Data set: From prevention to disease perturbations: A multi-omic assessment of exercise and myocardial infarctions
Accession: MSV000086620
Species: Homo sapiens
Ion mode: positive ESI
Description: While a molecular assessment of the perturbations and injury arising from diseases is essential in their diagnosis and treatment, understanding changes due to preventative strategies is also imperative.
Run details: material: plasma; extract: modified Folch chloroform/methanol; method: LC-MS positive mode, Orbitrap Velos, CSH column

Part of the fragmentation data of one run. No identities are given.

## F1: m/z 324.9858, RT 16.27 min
307.2145  100
265.0846  41
306.1884  31
291.3496  28
293.3391  23
267.1324  20
211.1524  20
310.1945  19
264.0077  18
279.2404  17
271.2550  16
227.1718  12
242.9948  9
224.1219  7
283.2823  7
221.1239  6
248.9221  6
251.0569  6
282.2852  6
189.0373  5
280.2014  5
296.3681  5
181.0794  5
151.0496  4
240.2209  4
241.9627  4
93.0321  4

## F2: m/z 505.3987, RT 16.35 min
487.4181  100
496.8202  77
445.3045  48
447.2749  38
488.3962  32
486.5084  31
497.4348  28
444.7011  18
365.1818  17
473.4552  16
430.4496  15
417.2973  14
208.9267  14
266.2581  14
469.3946  12
362.2802  12
411.4072  11
437.5085  10
332.0845  10
450.9576  9
355.4142  9
493.3818  9
279.2635  9
277.1631  8
388.7449  8
475.1609  7
433.3260  7
462.3589  7

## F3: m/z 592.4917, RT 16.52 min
298.2997  100
536.4266  98
574.4639  21
535.4898  13
265.1318  7
564.4885  4

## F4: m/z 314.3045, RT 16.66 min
314.3021  100
216.1927  66
230.2261  58
244.2134  57
202.2433  57
268.2887  41
188.1827  38
258.2518  34
174.1238  27
118.1464  25
160.1003  20
97.1182  18
272.2803  18
83.0961  16
212.2643  15
132.1445  15
146.1107  13
74.0320  13
198.2429  12
71.0937  8
240.2922  8
294.3106  7
170.1933  6
210.2591  5
224.0920  4
116.1412  3
126.1422  3
168.1963  3

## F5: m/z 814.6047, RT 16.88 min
631.4689  100
146.9817  37
184.0732  34
609.4875  19
755.4617  15
513.2401  4

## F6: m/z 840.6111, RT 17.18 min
782.5472  100
781.5299  74
627.5739  42
184.0205  41
459.3202  26
802.6685  24
780.7776  19
657.5150  15
804.6299  13
840.6003  10
341.3725  6
546.4896  6
524.2744  5
803.8795  5
309.1962  5
808.5342  4
641.4874  4
822.6526  4

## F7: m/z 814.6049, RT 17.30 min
184.0732  100
502.3284  18
503.3334  10
796.5775  9
766.2745  5
410.3640  5
104.9038  4
635.5643  4

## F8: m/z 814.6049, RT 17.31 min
756.5890  100
673.6239  44
755.5443  24
629.6524  17
796.7477  11
502.3577  10
544.2944  9
782.5106  8
503.4797  6
674.4493  6
504.3579  6
629.0155  6
183.9350  6
631.4154  6
672.8515  6
754.6178  5
524.3128  4

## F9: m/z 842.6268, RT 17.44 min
184.0735  100
502.3287  35
146.9818  20
526.3293  15
659.4056  14
464.3134  13
600.2469  10
621.4872  10
599.5052  8
185.0777  6
459.2513  5
746.4360  4
562.2617  4
403.0104  4
518.9608  4

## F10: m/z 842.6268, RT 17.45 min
804.4951  100
783.5244  66
659.4905  60
757.5612  60
600.2133  42
806.5360  38
784.4716  36
518.2650  32
810.6281  28
805.5351  26
502.3559  24
464.3231  24
824.5492  21
782.4286  19
771.4203  14
184.0161  14
756.5361  12
660.4720  10
813.7354  10
828.5150  9
538.3053  8
503.3736  8
812.6569  7
744.4466  7
780.6328  7
603.5704  6
731.4019  6
547.4175  6

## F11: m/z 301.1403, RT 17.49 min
283.1873  100
245.1018  54
282.2162  33
255.1953  31
272.2783  19
171.1340  13
217.1465  11
241.1836  10
168.0312  10
203.1914  9
189.1187  7
259.0525  7
197.0587  7
254.2053  7
191.1965  6
133.0941  6
129.0575  5
143.1595  5
155.0990  5
256.0998  4

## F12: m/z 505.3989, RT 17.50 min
496.8577  100
497.4707  67
266.2879  41
446.3854  36
445.3490  28
488.4146  25
265.2509  24
475.4936  21
495.9753  19
486.8914  18
444.0500  17
267.1975  13
379.3689  12
362.3396  12
329.2344  11
319.3070  11
469.4976  8
251.2531  8
499.2722  8
420.4509  8
459.2665  7
447.6518  7
416.3263  6
398.4626  6
315.3389  6
309.3425  6
137.1543  6
239.3009  6

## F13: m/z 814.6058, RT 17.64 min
756.5982  100
184.0392  39
673.5666  33
796.7310  30
755.4045  29
778.5365  17
631.5604  17
779.6115  15
500.2854  11
754.4326  6
629.6163  6
663.2855  5
685.6409  5
550.3907  4
771.5723  4

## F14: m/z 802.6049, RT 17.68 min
184.0733  100
619.4676  89
146.9816  43
597.4862  16
743.4467  8
502.3299  7
445.2260  7
185.0764  6
124.9997  5
104.1072  5
444.2189  5

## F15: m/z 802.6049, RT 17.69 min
743.4305  100
619.4635  16
744.6375  12
184.0603  5

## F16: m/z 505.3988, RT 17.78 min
497.0171  100
487.5373  46
486.6728  16
447.3743  13
393.2262  11
248.2134  10
249.2989  9
267.2021  7
257.0433  7
341.8403  6
488.4611  6
446.2846  6
298.3567  6
283.3555  6
429.3441  6
445.2751  6
459.2540  5
207.1737  5
449.2984  5
444.5150  4
277.2188  4
299.2925  4

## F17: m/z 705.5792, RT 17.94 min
184.0672  100
185.0075  20
686.5233  11
687.6053  4

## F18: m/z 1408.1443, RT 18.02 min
704.5435  100
703.6732  87
887.6215  71
886.6639  49
705.4873  18
888.5911  16

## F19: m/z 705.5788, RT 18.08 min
184.0859  100
185.0178  19
686.5880  15

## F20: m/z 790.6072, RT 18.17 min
184.0372  100
732.6063  72
649.5215  15
610.6630  7
731.9702  6
526.3297  4

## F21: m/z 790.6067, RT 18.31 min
183.9952  100
732.5255  36
649.5537  16
524.2482  11
610.5309  10
731.4860  5
262.2599  4

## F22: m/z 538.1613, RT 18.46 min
283.0482  100
281.0509  89
149.0447  62
417.0346  57
147.0655  43
282.0513  43
301.0587  40
299.0616  33
328.9630  24
343.0158  19
346.9737  18
300.0618  15
221.0843  15
223.0650  14
151.0416  14
326.9636  11
416.0364  10
149.0620  10
327.9653  9
344.9759  8
415.0371  7
341.0171  7
361.0264  7
150.0435  7
345.9764  7
342.0192  5
225.0587  5
239.0948  5

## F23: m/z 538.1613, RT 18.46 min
521.0802  100
505.0625  45
520.0828  18
282.9977  13
281.0343  12
504.1376  8
282.0067  7

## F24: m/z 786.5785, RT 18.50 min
184.0732  100
185.0767  43
186.0775  41
187.0810  10
645.4846  9

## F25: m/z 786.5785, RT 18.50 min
184.0384  100
186.0580  50
185.0224  46
743.4506  45
645.5177  32
187.0423  11

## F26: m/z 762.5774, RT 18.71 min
184.0732  100
185.0767  40
186.0775  37
187.0810  8

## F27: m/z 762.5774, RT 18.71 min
184.0553  100
185.0020  49
186.0123  43
187.0047  9

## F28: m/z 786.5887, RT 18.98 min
184.0471  100
185.0168  25
186.0519  10

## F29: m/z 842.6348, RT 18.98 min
659.5005  100
184.0732  83
146.9816  35
637.5214  15
783.4920  11
513.2380  4

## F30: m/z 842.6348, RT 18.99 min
783.4510  100
784.5555  64
659.5405  19

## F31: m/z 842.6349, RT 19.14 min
184.0732  100
659.4983  35
146.9816  13
637.5152  7
265.9686  5
557.4824  5
760.9792  5
758.2886  5
428.3393  5
325.2232  5
118.9756  5
486.3880  5
112.8961  5
218.9866  4
481.5549  4
149.0418  4
697.9535  4
347.7750  4
255.8330  4

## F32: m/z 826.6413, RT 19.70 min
767.5595  100
768.6290  82
184.0297  75
766.8189  19
464.4123  9
643.5436  9
627.5685  8
808.7316  6
683.5332  6
185.0296  6
765.6685  5
416.1825  4
440.4460  4

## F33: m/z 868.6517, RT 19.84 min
184.0733  100

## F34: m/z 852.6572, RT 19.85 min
184.0733  100
302.0094  7
185.0776  6
609.4586  5
170.1928  5
497.7789  5
522.0195  5
180.1483  4
124.9503  4
227.7425  4
316.9288  4
414.1783  4
198.0115  4

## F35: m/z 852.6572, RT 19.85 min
794.6503  100
793.5577  77
792.6230  39
478.4182  21
669.5446  17
536.2036  17
833.8813  16
816.6273  15
832.5638  14
184.1087  14
490.3969  12
835.5299  8
700.2454  8
545.9374  8
685.8914  8
283.2256  7
653.5136  7
822.5492  7
836.1353  6
311.3685  6
596.3857  5
585.4515  5
302.0304  5
817.7731  5
834.6842  5
723.9316  5
768.5883  5
505.1844  5

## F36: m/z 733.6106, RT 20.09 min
184.0701  100
185.0574  17
714.6312  15
715.6642  4

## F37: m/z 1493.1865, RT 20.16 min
944.6747  100
761.6139  79
943.6918  74
760.6640  73
731.6394  50
732.6266  48
945.6455  18
762.6071  12
775.6401  9
733.6093  7
774.6390  7

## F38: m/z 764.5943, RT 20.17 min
184.0735  100
186.0777  44
185.0770  40
187.0813  10

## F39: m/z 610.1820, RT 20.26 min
355.0701  100
221.0844  33
281.0512  24
400.9847  17
266.9991  16
285.0097  16
149.0449  11
415.0370  11
299.0619  9
147.0657  8
239.0950  6

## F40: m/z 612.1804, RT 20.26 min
357.0676  100
355.0701  60
356.0703  39
221.0843  36
402.9828  20
281.0511  19
283.0482  17
149.0448  16
223.0807  16
285.0095  13
266.9989  12
268.9962  12
417.0350  12
287.0067  11
147.0656  11
222.0844  11
282.0512  9
299.0618  9
301.0594  7
239.0949  6
400.9843  6
286.0098  6
267.9991  6
401.9849  6

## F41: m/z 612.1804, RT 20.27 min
357.0261  100
355.0383  57
356.0450  37
579.0334  9
221.1220  5
282.9945  4
595.0499  4
281.0191  4
373.0188  4

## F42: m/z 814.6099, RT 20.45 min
184.0734  100
186.0777  40
185.0769  40
673.5159  12
187.0812  8
164.0081  5

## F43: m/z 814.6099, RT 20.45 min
771.4330  100
184.0152  92
673.5206  79
185.0320  45
186.0564  41
187.0341  8
691.5699  7

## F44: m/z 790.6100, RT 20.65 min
184.0732  100
185.0768  43
186.0775  43
187.0812  9

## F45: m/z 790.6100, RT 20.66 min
183.9823  100
186.0390  49
185.0003  48
187.0019  10

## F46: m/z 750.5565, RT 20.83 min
184.0733  100
185.0769  25
186.0773  9
387.2898  8
146.9818  7
626.5217  6
98.8665  5
631.9235  4

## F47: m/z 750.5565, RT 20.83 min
364.2035  100
392.1965  85
184.0250  76
625.4766  57
626.4880  47
663.5131  38
390.2751  37
387.3332  35
359.2493  29
732.4987  28
185.0360  20
609.5386  17
664.4914  14
627.4816  12
651.4189  12
733.5115  9
652.5441  7
365.3237  6
186.0048  6
361.3096  5
707.6234  5
266.3271  5
604.5575  4
393.2390  4

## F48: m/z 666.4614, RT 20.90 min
498.2750  100
497.2722  97
554.3380  68
553.3353  42
496.2690  34
441.2094  20
610.4000  17
442.2137  13
440.2072  8
552.3349  7
609.3973  6
495.2639  5

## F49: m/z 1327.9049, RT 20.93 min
664.5786  100
663.4052  50
665.5540  48
608.3832  37
495.1733  23
496.2780  23
497.3256  14
607.4147  13
553.4555  10
551.3713  10
609.5256  9
440.3214  8
552.4202  7
439.1977  6

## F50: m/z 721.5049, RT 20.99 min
184.1207  100
185.1297  27
663.5665  14
576.7607  7
482.3458  7
479.7477  5
649.4189  4

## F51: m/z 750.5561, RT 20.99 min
390.2388  100
663.4814  32
392.3313  16
183.9285  15
732.4677  13
609.5228  11
625.4824  11
626.4697  8
664.4532  8
364.3205  7
361.3314  7
387.1022  6
359.2914  6
